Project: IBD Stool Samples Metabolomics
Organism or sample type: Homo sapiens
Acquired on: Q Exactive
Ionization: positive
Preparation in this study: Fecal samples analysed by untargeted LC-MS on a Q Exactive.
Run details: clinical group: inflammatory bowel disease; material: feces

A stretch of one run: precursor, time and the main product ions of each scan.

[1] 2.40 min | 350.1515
64.0683	4
69.0008	4
90.9768	9
91.0540	4
110.9730	5
114.0669	6
116.0708	5
120.0115	5
120.0812	8
176.7949	5
177.0552	9
207.9366	5
231.1123	7
260.9278	6
271.0916	5
312.1356	6
330.1448	15
350.1514	100

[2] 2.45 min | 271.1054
64.9373	3
70.0656	4
84.9600	7
86.0966	4
90.9769	6
91.8886	7
108.0048	4
113.0714	6
174.9010	6
192.9120	7
220.9054	7
227.1756	6
247.2078	5
248.9015	12
253.0954	10
255.1231	4
256.1208	11
271.1055	100

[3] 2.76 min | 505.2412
70.0656	6
81.0400	4
95.9579	5
159.0917	10
197.9044	5
203.0531	8
208.8871	4
221.7507	4
249.2723	4
251.0919	7
289.2472	4
308.3710	4
314.1036	5
353.1408	4
359.7051	5
385.1348	13
426.0679	4
505.2408	100
